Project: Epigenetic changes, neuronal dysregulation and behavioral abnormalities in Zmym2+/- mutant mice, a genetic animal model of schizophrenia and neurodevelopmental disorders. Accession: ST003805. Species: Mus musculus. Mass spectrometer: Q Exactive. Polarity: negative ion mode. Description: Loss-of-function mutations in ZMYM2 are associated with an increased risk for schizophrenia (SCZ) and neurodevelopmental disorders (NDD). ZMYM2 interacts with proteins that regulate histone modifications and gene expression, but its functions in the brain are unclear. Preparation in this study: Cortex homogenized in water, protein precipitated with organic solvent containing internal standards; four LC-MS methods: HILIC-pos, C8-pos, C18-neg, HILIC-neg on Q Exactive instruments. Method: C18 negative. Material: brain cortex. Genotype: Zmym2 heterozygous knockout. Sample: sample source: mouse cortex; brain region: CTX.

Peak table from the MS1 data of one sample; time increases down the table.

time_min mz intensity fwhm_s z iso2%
0.96 174.066 3.4e5 4 - -
0.96 186.865 3.1e5 6 - -
0.96 288.940 3.0e5 3 - -
0.96 726.031 3.0e5 3 - -
0.96 378.971 2.8e5 3 - -
0.97 423.043 1.4e6 4 1 -
0.97 429.081 7.1e5 2 - -
0.97 413.958 6.1e5 2 - -
0.97 476.092 5.2e5 4 - -
0.97 130.087 4.9e5 4 - -
0.97 485.012 3.8e5 2 - -
0.97 169.017 3.8e5 2 - -
0.97 500.113 3.4e5 2 - -
0.97 283.068 3.3e5 3 - -
0.97 80.916 3.3e5 5 - -
0.97 233.996 2.9e5 2 - -
0.97 582.988 2.9e5 2 - -
0.97 463.112 2.8e5 4 - -
0.97 244.988 2.6e5 3 - -
0.97 166.018 2.3e6 4 - -
0.97 236.971 2.3e6 7 - -
0.97 401.050 2.0e6 3 1 -
0.97 293.990 1.7e6 2 - -
0.97 388.049 1.1e6 2 1 -
0.97 231.999 8.6e5 3 - -
0.97 201.802 6.7e5 2 - -
0.97 360.970 6.0e5 8 - -
0.97 125.873 5.8e5 3 - -
0.97 315.981 5.2e5 3 - -
0.97 279.907 5.2e5 4 - -
0.97 309.964 4.5e5 4 - -
0.97 162.839 4.4e5 2 - -
0.97 78.918 3.9e5 5 - -
0.97 221.834 3.6e5 3 - -
0.97 491.029 3.5e5 2 - -
0.97 187.042 3.5e5 2 - -
0.97 160.842 3.3e5 2 - -
0.97 122.894 3.1e5 3 - -
0.97 422.906 3.0e5 2 - -
0.97 281.905 3.0e5 1 - -
0.97 193.815 2.8e5 2 - -
0.97 272.008 2.7e5 3 - -
0.97 314.896 2.7e5 6 - -
0.97 406.948 2.7e5 5 - -
0.98 178.018 7.3e5 4 - -
0.98 336.878 4.0e5 2 - -
0.98 298.905 3.6e5 2 - -
0.98 310.969 3.5e5 3 - -
0.98 273.966 3.6e5 2 - -
0.98 404.944 3.4e5 4 - -
0.98 216.909 2.9e5 2 - -
0.99 188.056 2.5e6 5 - -
0.99 341.907 5.1e5 10 - -
0.99 393.052 2.7e5 2 - -
0.99 286.018 4.6e5 2 - -
0.99 342.044 3.1e5 4 - -
1.00 325.065 1.9e6 4 - -
1.00 196.022 5.3e5 4 - -
1.00 286.056 4.5e5 4 - -
1.00 221.030 3.7e5 4 - -
1.00 231.931 5.4e5 2 - -
1.00 247.994 3.9e5 3 - -
1.01 208.983 7.8e5 2 - -
1.01 201.038 7.6e5 2 - -
1.01 307.034 2.7e5 1 1 -
1.01 103.040 1.2e6 1 - -
1.01 365.135 5.3e5 4 1 -
1.02 161.045 1.8e6 3 1 -
1.02 117.019 1.3e6 3 - -
1.02 129.019 1.3e6 5 1 -
1.02 382.100 1.2e6 4 1 -
1.02 205.035 1.2e6 4 - -
1.02 316.080 1.1e6 3 1 -
1.02 146.983 6.4e5 3 - -
1.02 140.012 3.3e5 13 - -
1.02 662.156 1.2e6 5 1 11
1.02 202.072 6.1e5 3 - -
1.02 175.024 4.0e5 4 - -
1.02 146.082 3.3e5 2 - -
1.02 131.035 3.1e5 3 - -
1.02 203.082 1.6e6 3 1 -
1.02 254.080 4.5e5 2 - -
1.02 276.062 4.1e5 2 - -
1.02 338.062 3.5e5 2 - -
1.02 145.050 2.7e5 3 - -
1.03 103.040 1.5e6 2 - -
1.03 309.112 3.5e5 4 - -
1.04 154.928 9.7e5 9 - -
1.04 210.007 5.2e5 5 - -
1.04 127.870 3.4e5 3 - -
1.04 197.808 2.2e6 3 1 48
1.04 195.811 1.7e6 3 - -
1.04 122.976 7.4e5 25 - -
1.04 160.842 3.6e5 3 - -
1.04 156.925 3.1e5 6 - -
1.04 162.839 2.9e5 4 - -
1.05 92.928 5.6e5 4 - -
1.05 94.925 4.0e5 3 - -
1.06 140.986 6.7e5 7 - -
1.06 259.130 3.5e5 5 1 -
